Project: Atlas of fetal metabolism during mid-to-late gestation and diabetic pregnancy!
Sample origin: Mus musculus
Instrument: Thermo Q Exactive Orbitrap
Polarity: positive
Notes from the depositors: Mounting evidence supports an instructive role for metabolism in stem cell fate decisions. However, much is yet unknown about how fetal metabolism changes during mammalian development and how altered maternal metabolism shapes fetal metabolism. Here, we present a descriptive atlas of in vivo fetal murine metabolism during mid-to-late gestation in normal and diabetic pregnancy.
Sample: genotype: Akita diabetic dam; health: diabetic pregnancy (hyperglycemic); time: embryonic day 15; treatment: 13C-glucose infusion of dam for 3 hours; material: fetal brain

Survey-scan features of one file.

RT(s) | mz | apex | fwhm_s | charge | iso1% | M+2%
493 | 134.003 | 3.8e4 | 12 | - | - | -
496 | 245.060 | 2.2e5 | 22 | - | - | -
496 | 195.002 | 1.6e5 | 16 | - | - | -
496 | 306.057 | 1.2e5 | 16 | - | - | -
496 | 302.062 | 1.1e5 | 19 | - | - | -
496 | 511.094 | 7.0e4 | 12 | - | - | -
496 | 560.076 | 6.7e4 | 13 | - | - | -
496 | 238.091 | 6.2e4 | 22 | - | - | -
496 | 275.051 | 6.1e4 | 19 | - | - | -
496 | 387.189 | 5.8e4 | 12 | - | - | -
496 | 176.040 | 5.7e4 | 12 | - | - | -
496 | 271.102 | 5.1e4 | 15 | - | - | -
496 | 187.018 | 4.1e4 | 22 | - | - | -
496 | 328.123 | 3.6e4 | 12 | - | - | -
496 | 358.091 | 2.7e4 | 16 | - | - | -
499 | 282.117 | 2.0e5 | 19 | - | - | -
499 | 431.071 | 1.5e5 | 16 | - | - | -
499 | 164.055 | 7.5e4 | 22 | - | - | -
499 | 406.037 | 7.4e4 | 13 | - | - | -
499 | 359.095 | 7.4e4 | 16 | - | - | -
499 | 263.048 | 7.1e4 | 35 | - | - | -
499 | 294.080 | 6.8e4 | 16 | - | - | -
499 | 193.057 | 5.0e4 | 13 | - | - | -
499 | 112.050 | 4.7e4 | 16 | - | - | -
499 | 270.099 | 4.5e4 | 13 | - | - | -
499 | 373.162 | 3.9e4 | 12 | - | - | -
499 | 140.010 | 2.9e4 | 19 | - | - | -
499 | 298.095 | 2.8e4 | 13 | - | - | -
499 | 313.122 | 2.4e4 | 13 | - | - | -
499 | 288.117 | 2.0e4 | 28 | - | - | -
502 | 310.112 | 2.1e5 | 19 | 1 | 32 | 23
502 | 322.036 | 1.8e5 | 22 | - | - | -
502 | 212.104 | 1.2e5 | 35 | - | - | -
502 | 360.148 | 9.8e4 | 46 | - | - | -
502 | 159.112 | 9.6e4 | 31 | - | - | -
502 | 250.091 | 7.0e4 | 22 | - | - | -
502 | 337.123 | 4.0e4 | 19 | - | - | -
502 | 316.132 | 3.7e4 | 16 | - | - | -
502 | 161.091 | 3.5e4 | 28 | - | - | -
502 | 300.037 | 3.4e4 | 35 | - | - | -
502 | 305.009 | 2.8e4 | 22 | - | - | -
502 | 93.065 | 2.0e4 | 72 | - | - | -
505 | 384.055 | 2.0e5 | 16 | 1 | 21 | -
505 | 212.053 | 1.5e5 | 19 | - | - | -
505 | 260.052 | 1.5e5 | 22 | - | - | -
505 | 445.059 | 1.3e5 | 16 | - | - | -
505 | 205.081 | 1.1e5 | 25 | - | - | -
505 | 212.051 | 7.5e4 | 19 | - | - | -
505 | 212.071 | 6.8e4 | 9 | - | - | -
505 | 630.068 | 5.5e4 | 16 | - | - | -
505 | 606.141 | 5.4e4 | 13 | - | - | -
505 | 340.026 | 5.3e4 | 25 | - | - | -
505 | 536.076 | 5.3e4 | 16 | - | - | -
505 | 442.183 | 4.6e4 | 16 | - | - | -
505 | 455.074 | 3.9e4 | 16 | - | - | -
505 | 332.155 | 3.6e4 | 13 | - | - | -
505 | 317.063 | 3.3e4 | 22 | - | - | -
505 | 249.998 | 3.0e4 | 16 | - | - | -
505 | 292.101 | 2.9e4 | 16 | - | - | -
505 | 143.039 | 1.7e4 | 38 | - | - | -
505 | 259.112 | 1.6e4 | 32 | - | - | -
508 | 290.019 | 2.0e5 | 19 | - | - | -
508 | 248.075 | 1.2e5 | 19 | 1 | 28 | -
508 | 213.093 | 1.1e5 | 143 | - | - | -
508 | 315.105 | 9.1e4 | 16 | - | - | -
508 | 216.013 | 8.8e4 | 19 | - | - | -
508 | 195.016 | 8.0e4 | 19 | - | - | -
508 | 342.068 | 6.9e4 | 16 | - | - | -
508 | 298.075 | 6.4e4 | 16 | - | - | -
508 | 422.034 | 4.7e4 | 16 | - | - | -
508 | 347.165 | 4.0e4 | 19 | - | - | -
508 | 168.068 | 2.8e4 | 154 | - | - | -
508 | 247.047 | 1.7e4 | 25 | - | - | -
512 | 212.128 | 2.2e5 | 69 | - | - | -
512 | 639.070 | 2.2e5 | 13 | - | - | -
512 | 190.107 | 2.0e5 | 362 | - | - | -
512 | 212.075 | 2.0e5 | 19 | - | - | -
512 | 146.026 | 1.9e5 | 25 | 1 | 13 | 20
512 | 564.095 | 1.7e5 | 16 | - | - | -
512 | 615.152 | 1.5e5 | 19 | 1 | 30 | -
512 | 212.007 | 1.5e5 | 19 | - | - | -
512 | 211.961 | 1.4e5 | 13 | - | - | -
512 | 212.065 | 8.7e4 | 13 | - | - | -
512 | 255.063 | 6.6e4 | 19 | - | - | -
512 | 212.136 | 4.8e4 | 22 | - | - | -
512 | 138.054 | 4.3e4 | 22 | - | - | -
512 | 614.106 | 3.7e4 | 13 | - | - | -
512 | 367.111 | 3.7e4 | 19 | - | - | -
512 | 197.038 | 3.1e4 | 22 | - | - | -
512 | 401.246 | 2.4e4 | 130 | - | - | -
512 | 343.122 | 2.4e4 | 13 | - | - | -
512 | 168.065 | 2.3e4 | 28 | - | - | -
512 | 382.147 | 2.3e4 | 13 | - | - | -
512 | 319.123 | 2.0e4 | 22 | - | - | -
512 | 207.123 | 1.7e4 | 13 | - | - | -
512 | 439.209 | 1.6e4 | 32 | - | - | -
512 | 394.187 | 1.6e4 | 117 | - | - | -
515 | 180.086 | 1.1e5 | 28 | - | - | -
515 | 148.079 | 7.8e4 | 53 | - | - | -
515 | 375.042 | 7.1e4 | 16 | - | - | -
